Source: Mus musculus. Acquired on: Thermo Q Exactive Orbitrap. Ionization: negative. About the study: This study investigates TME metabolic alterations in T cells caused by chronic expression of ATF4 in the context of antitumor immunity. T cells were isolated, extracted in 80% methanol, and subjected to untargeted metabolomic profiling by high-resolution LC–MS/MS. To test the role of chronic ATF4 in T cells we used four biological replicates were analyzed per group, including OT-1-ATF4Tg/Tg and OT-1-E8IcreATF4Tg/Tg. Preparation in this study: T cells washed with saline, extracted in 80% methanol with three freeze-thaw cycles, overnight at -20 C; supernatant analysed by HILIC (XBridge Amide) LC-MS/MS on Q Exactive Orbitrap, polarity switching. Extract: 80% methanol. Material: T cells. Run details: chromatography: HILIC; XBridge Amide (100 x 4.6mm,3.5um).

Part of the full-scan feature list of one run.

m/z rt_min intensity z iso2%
172.0979 6.76 7.1e5 1 -
356.9830 6.76 4.7e5 - -
117.0193 6.79 3.1e6 1 -
94.9905 6.79 2.1e6 - -
125.0011 6.79 1.2e6 1 -
115.0401 6.79 6.1e5 - -
96.9875 6.82 8.3e5 - -
131.0713 6.85 3.0e6 - -
142.0510 6.85 1.7e6 1 -
116.0353 6.85 1.6e6 1 -
102.0196 6.85 1.6e6 - -
108.9019 6.85 1.4e6 - -
110.8990 6.85 8.9e5 - -
158.0822 6.88 3.0e6 1 -
144.0666 6.88 1.3e6 - -
115.0400 6.88 6.8e5 1 10
133.0506 6.88 5.1e5 1 -
129.0557 6.90 4.8e6 - -
75.0089 6.90 1.2e6 - -
122.0247 6.90 1.0e6 - -
87.0090 6.90 9.8e5 - -
134.8946 6.93 1.0e6 - -
89.0246 6.99 1.1e8 1 2
89.0348 7.02 5.2e5 - -
89.0298 7.02 4.8e5 - -
89.0246 7.05 3.4e8 1 1
187.0419 7.05 2.1e7 1 1
125.0011 7.05 8.3e6 1 28
186.0456 7.05 5.5e6 1 22
179.0561 7.05 2.0e6 1 -
165.0193 7.05 1.0e6 1 -
162.9570 7.05 8.5e5 - -
217.0118 7.05 8.4e5 - -
221.0122 7.05 7.0e5 - -
201.0379 7.05 6.0e5 - -
293.0332 7.05 4.8e5 - -
146.9830 7.05 4.8e5 - -
90.0277 7.08 1.1e7 1 -
89.0217 7.08 2.7e6 - -
89.0209 7.08 8.5e5 - -
89.0340 7.08 7.2e5 - -
90.0278 7.11 9.2e6 1 -
60.0172 7.11 1.1e6 - -
89.0468 7.11 8.5e5 - -
88.9366 7.11 7.7e5 - -
89.0203 7.11 5.6e5 - -
171.0275 7.11 5.1e5 - -
75.0089 7.14 1.0e6 - -
131.0713 7.16 2.9e6 - -
130.0510 7.19 2.7e6 1 -
103.0400 7.19 5.5e5 1 -
218.1032 7.22 6.8e6 1 1
254.0799 7.22 2.1e6 1 30
89.0246 7.28 6.2e7 - -
146.0458 7.34 5.5e5 - -
160.0615 7.39 7.7e5 1 -
122.0247 7.42 1.1e6 - -
102.0196 7.45 9.9e5 - -
132.9463 7.45 5.8e5 - -
116.9724 7.45 4.8e5 - -
89.0246 7.48 4.5e7 1 -
116.0353 7.51 1.1e6 - -
130.0510 7.54 7.0e5 - -
89.0246 7.57 4.1e7 1 -
137.0356 7.57 8.7e5 1 -
122.0247 7.60 1.1e6 - -
75.0089 7.63 1.8e6 1 -
74.0248 7.71 6.1e5 - -
211.0012 7.71 4.6e5 - -
128.0353 7.74 9.6e7 1 1
146.0459 7.74 8.5e6 1 -
129.0387 7.74 5.5e6 1 -
257.0778 7.74 2.1e6 - -
116.0353 7.74 1.2e6 - -
171.0663 7.74 1.0e6 - -
164.0120 7.74 8.5e5 1 29
89.0246 7.80 4.2e7 - -
237.0913 7.80 4.3e6 1 4
131.0713 7.80 2.8e6 - -
287.0519 7.80 1.3e6 - -
187.0976 7.80 1.3e6 1 -
122.0248 7.80 1.1e6 - -
111.0200 7.80 7.4e5 1 -
105.0192 7.80 6.0e5 - -
135.0299 7.85 3.6e6 1 -
96.9697 8.03 8.5e5 - -
89.0246 8.08 4.0e7 1 -
122.0248 8.08 1.2e6 - -
102.0196 8.08 8.8e5 - -
88.0407 8.08 6.5e5 - -
92.0346 8.11 4.7e5 - -
131.0713 8.17 2.7e6 - -
148.0438 8.17 9.5e5 1 -
117.0193 8.20 2.1e6 - -
89.0247 8.26 3.6e7 - -
130.0510 8.26 4.6e5 - -
215.0327 8.29 1.0e6 1 28
89.0246 8.32 3.6e7 - -
60.0170 8.32 1.6e6 - -
119.0349 8.37 5.4e6 - -
60.0171 8.37 1.7e6 - -
129.0557 8.40 3.9e6 - -
131.0349 8.40 3.3e6 1 -
89.0246 8.46 3.7e7 - -
89.0247 8.52 3.6e7 - -
129.0194 8.52 3.5e6 1 -
74.0248 8.52 6.4e5 - -
85.0298 8.52 5.7e5 - -
128.0353 8.54 1.5e7 - -
122.0248 8.54 1.2e6 - -
61.0182 8.54 7.7e5 - -
237.0913 8.57 1.9e6 1 4
135.0299 8.63 1.8e6 1 -
131.0713 8.68 2.6e6 - -
124.0074 8.71 3.3e7 1 4
249.0220 8.71 1.2e6 1 8
60.0171 8.74 1.7e6 - -
161.0456 8.74 1.0e6 1 -
117.0193 8.77 1.2e6 - -
89.0247 8.80 3.5e7 - -
181.0718 8.80 1.1e6 1 -
217.0483 8.83 1.4e6 1 29
75.0090 8.83 8.6e5 - -
88.0407 8.85 7.4e5 - -
114.0560 8.88 1.1e7 1 -
145.0142 8.88 5.9e6 1 1
215.0327 8.88 1.7e6 1 28
101.0243 8.88 9.5e5 1 -
195.0510 8.88 4.6e5 1 4
129.0194 8.91 9.1e5 1 -
122.0247 8.94 1.2e6 - -
89.0246 8.97 3.7e7 - -
131.0713 8.97 2.6e6 - -
179.0561 8.97 1.0e6 1 -
102.0196 8.97 7.2e5 - -
117.0193 9.00 2.0e7 1 -
73.0296 9.00 9.4e5 - -
60.0171 9.03 1.6e6 - -
173.0091 9.08 1.4e6 1 -
87.0090 9.17 8.6e5 - -
145.0506 9.17 8.5e5 1 -
88.0407 9.17 7.3e5 - -
115.0037 9.23 7.4e6 1 -
71.0139 9.23 6.6e5 - -
131.0713 9.34 2.7e6 - -
90.0279 9.34 1.3e6 - -
129.0558 9.37 4.2e6 - -
122.0247 9.37 1.3e6 - -
121.0295 9.37 1.3e6 - -
87.0090 9.37 9.5e5 - -
102.0196 9.37 7.7e5 - -
61.0179 9.49 8.5e5 - -
74.0249 9.49 6.7e5 - -
108.0124 9.49 4.9e5 - -
131.0713 9.54 2.8e6 - -
147.0299 9.57 1.6e7 1 1
117.0193 9.57 6.8e6 1 -
129.0194 9.57 1.4e6 1 -
92.0346 9.57 4.9e5 - -
131.0349 9.66 5.5e5 - -
108.0124 9.69 1.6e6 1 4
89.0247 9.72 3.8e7 - -
74.0248 9.74 7.0e5 - -
130.0511 9.77 6.9e6 1 -
114.0560 9.80 1.6e6 - -
122.0247 9.80 1.3e6 - -
173.0091 9.83 9.9e5 1 -
61.0180 9.83 8.1e5 - -
92.0346 9.83 5.2e5 - -
88.0406 9.86 6.5e6 1 -
133.0084 9.89 7.0e5 - -
133.0142 9.91 1.1e8 1 -
89.0246 9.91 4.0e7 - -
115.0037 9.91 4.2e6 1 1
60.0171 9.91 1.7e6 - -
130.0873 9.94 2.8e7 - -
164.0717 9.94 3.4e6 1 -
122.0247 9.94 1.3e6 - -
92.0346 9.94 5.5e5 - -
118.0510 10.06 1.4e6 1 -
74.0248 10.14 2.7e6 - -
114.0560 10.17 1.6e6 - -
75.0089 10.17 9.3e5 - -
146.0459 10.20 3.5e7 1 1
306.0765 10.20 1.2e7 1 4
135.0184 10.20 1.0e6 - -
133.0089 10.20 7.9e5 - -
115.0037 10.22 4.1e6 - -
133.0100 10.22 5.0e5 - -
133.0195 10.25 6.6e5 - -
89.0246 10.28 3.9e7 1 -
60.0170 10.28 2.0e6 - -
61.0181 10.28 7.6e5 - -
74.0248 10.31 5.0e6 1 -
87.0090 10.34 9.4e5 - -
255.2328 10.34 4.8e5 1 -
114.0560 10.37 1.4e6 - -
89.0246 10.39 3.8e7 1 -
90.0278 10.39 1.3e6 - -
122.0247 10.42 1.3e6 - -
92.0346 10.48 5.7e5 - -
89.0247 10.51 3.7e7 1 -
164.0717 10.51 2.9e6 - -
131.0714 10.54 2.8e6 - -
74.0249 10.59 2.5e6 - -
145.0619 10.59 1.9e6 1 -
122.0247 10.59 1.3e6 - -
116.0353 10.59 8.7e5 - -
117.0193 10.62 9.4e5 - -
316.1167 10.62 6.7e5 1 -
132.0302 10.70 8.7e6 1 -
89.0246 10.73 3.9e7 1 -
104.0352 10.73 3.8e6 1 1
122.0248 10.73 1.4e6 - -
102.0196 10.73 7.4e5 - -
130.0511 10.73 4.6e5 - -
60.0171 10.79 1.7e6 1 -
113.0356 10.82 6.3e5 1 -
131.0462 10.85 9.3e6 1 -
606.0748 10.85 1.2e6 1 5
214.0485 10.90 8.4e5 1 -
117.0195 10.93 7.3e5 - -
96.9696 11.05 6.4e5 - -
75.0089 11.11 1.1e6 - -
96.9600 11.14 1.6e6 - -
90.0278 11.14 1.3e6 - -
131.0908 11.16 1.5e6 - -
102.0196 11.16 7.6e5 - -
114.0560 11.19 1.2e6 - -
92.0346 11.19 5.5e5 - -
215.0327 11.19 5.1e5 1 25
239.0771 11.25 1.2e6 1 2
117.0193 11.25 9.2e5 - -
179.0561 11.25 5.3e5 1 -
129.0558 11.28 4.1e6 1 -
164.0717 11.28 3.1e6 - -
131.0907 11.28 1.8e6 - -
89.0246 11.31 3.9e7 1 -
128.0354 11.31 8.0e6 - -
662.1038 11.31 6.2e5 1 6
131.0713 11.34 3.0e6 - -
60.0170 11.34 1.9e6 - -
122.0248 11.34 1.4e6 - -
565.0487 11.34 7.9e5 1 6
74.0249 11.39 1.2e6 - -
117.0193 11.42 7.0e5 - -
156.9908 11.48 8.8e7 1 7
254.9678 11.48 3.9e6 1 13
187.0014 11.48 1.7e6 1 6
142.9752 11.48 9.3e5 1 -
352.9451 11.51 2.2e6 1 19
132.9464 11.51 1.3e6 1 34
450.9219 11.51 5.7e5 1 28
156.9976 11.51 4.9e5 - -
122.0248 11.53 1.2e6 - -
310.9343 11.53 5.8e5 1 21
156.9850 11.53 4.9e5 - -
148.0615 11.59 1.0e6 - -
61.0179 11.62 9.4e5 - -
116.0717 11.67 9.2e6 - -
179.0382 11.67 1.1e6 1 -
336.9711 11.67 1.1e6 1 12
88.0406 11.67 1.0e6 - -
75.0089 11.67 9.6e5 - -
92.0346 11.67 4.9e5 - -
238.9938 11.70 3.1e6 1 8
60.0170 11.70 2.2e6 - -
116.9725 11.70 1.7e6 - -
418.9743 11.70 5.2e5 1 15
278.9864 11.73 5.6e5 - -
320.9972 11.76 3.6e6 1 6
403.0004 11.76 2.4e6 - -
360.9898 11.76 5.2e5 - -
141.1926 11.81 1.4e6 - -
140.8422 11.81 7.9e5 - -
127.0013 11.84 3.2e6 - -
60.0171 11.84 2.1e6 - -
567.0074 11.87 8.2e5 1 -
140.9972 11.87 6.0e5 - -
141.0111 11.89 2.3e6 - -
485.0031 11.89 1.2e6 1 -
649.0115 11.89 5.4e5 - -
127.0013 11.92 3.8e6 - -
116.9725 11.92 2.7e6 - -
141.0243 11.92 1.0e6 - -
141.0363 11.92 7.1e5 - -
141.1939 11.92 6.8e5 - -
141.1925 12.03 1.8e6 - -
140.9724 12.03 1.1e6 - -
60.0170 12.06 2.1e6 - -
140.8403 12.06 1.3e6 - -
280.9784 12.06 6.2e5 - -
141.0094 12.09 1.2e6 - -
118.9695 12.09 7.1e5 - -
141.0227 12.11 2.9e6 - -
198.9757 12.11 4.7e5 - -
171.0276 12.14 4.8e6 - -
141.0113 12.14 2.7e6 - -
141.0367 12.17 6.3e5 - -
492.9903 12.22 9.3e5 - -
410.9876 12.22 8.5e5 1 -
198.0747 12.25 6.0e5 - -
141.0615 12.28 1.1e6 - -
140.9703 12.28 5.7e5 - -
141.0117 12.33 2.9e6 - -
60.0170 12.33 2.2e6 - -
141.1938 12.33 1.6e6 - -
212.0905 12.36 1.2e6 1 -
141.0078 12.36 6.8e5 - -
821.0072 12.42 1.3e6 1 -
253.0305 12.42 9.1e5 - -
140.9983 12.42 7.2e5 - -
141.0259 12.42 6.8e5 - -
141.0060 12.42 6.3e5 - -
223.0313 12.42 6.2e5 - -
686.0219 12.42 6.1e5 - -
362.9818 12.42 6.0e5 - -
373.0109 12.42 5.9e5 - -
645.0181 12.42 5.0e5 - -
141.0169 12.44 3.9e8 1 1
223.0200 12.44 8.3e7 1 1
305.0231 12.44 6.7e7 1 -
469.0293 12.44 2.1e7 1 3
633.0379 12.44 8.1e6 1 5
263.0124 12.44 3.2e6 - -
345.0158 12.44 2.9e6 - -
797.0465 12.44 2.4e6 - -
60.0171 12.44 2.0e6 - -
427.0190 12.44 1.6e6 1 -
739.0031 12.44 1.5e6 1 -
656.9988 12.44 1.5e6 1 -
574.9945 12.44 1.4e6 1 -
509.0215 12.44 9.7e5 - -
209.0044 12.44 9.4e5 - -
768.0264 12.44 7.3e5 - -
615.9977 12.44 6.0e5 2 -
553.0110 12.44 5.0e5 - -
127.0013 12.47 3.9e6 - -
181.0095 12.47 1.7e6 - -
727.0222 12.47 6.4e5 1 -
305.0049 12.47 4.6e5 - -
387.0264 12.50 4.0e7 1 2
551.0314 12.50 1.5e7 1 4
715.0421 12.50 5.3e6 1 -
127.9966 12.50 1.2e6 - -
291.0073 12.50 9.2e5 - -
879.0507 12.50 8.0e5 - -
335.0337 12.50 6.1e5 - -
223.0085 12.50 5.6e5 - -
698.0019 12.50 4.8e5 - -
61.2282 12.50 4.7e5 - -
305.0414 12.50 4.6e5 - -
141.0120 12.52 2.3e6 - -
141.0292 12.52 5.6e5 - -
798.0501 12.52 5.6e5 1 -
140.8418 12.55 1.4e6 - -
307.0276 12.55 1.2e6 1 -
140.9730 12.55 9.3e5 - -
141.0628 12.55 8.4e5 - -
141.0215 12.58 2.0e6 - -
124.0016 12.58 1.4e6 - -
223.0291 12.58 5.4e5 - -
141.1924 12.61 1.6e6 - -
60.0172 12.63 1.8e6 - -
89.0246 12.69 2.1e7 - -
179.0382 12.69 1.3e6 1 -
128.0354 12.72 3.0e6 - -
99.0063 12.72 9.2e5 - -
60.0170 12.74 1.9e6 - -
527.9699 12.74 8.5e5 1 -
60.0171 12.83 2.0e6 - -
89.0247 12.86 2.6e7 - -
116.0357 12.86 5.9e5 - -
61.0180 12.89 8.2e5 - -
60.0171 12.97 1.8e6 1 -
128.0354 13.00 3.3e6 - -
96.9696 13.00 6.9e5 - -
505.9883 13.03 3.0e6 1 3
426.0224 13.03 6.2e5 1 -
89.0247 13.06 2.9e7 1 -
61.0179 13.06 8.6e5 - -
293.4856 13.06 5.1e5 2 -
164.0717 13.09 2.5e6 - -
89.0247 13.17 2.7e7 - -
60.0171 13.20 1.7e6 - -
128.0354 13.26 3.5e6 - -
60.0171 13.29 1.8e6 - -
156.9908 13.34 3.3e6 - -
89.0246 13.37 2.9e7 - -
88.0407 13.37 7.4e5 1 -
117.0193 13.37 5.5e5 - -
89.0246 13.49 2.9e7 - -
611.1475 13.49 8.1e5 1 -
402.9952 13.49 6.6e5 - -
482.9612 13.52 1.9e6 1 4
191.0197 13.52 1.2e6 1 1
133.0142 13.58 1.1e6 1 -
305.0686 13.64 6.7e5 - -
131.0713 13.66 2.2e6 - -
129.0558 13.69 2.5e6 - -
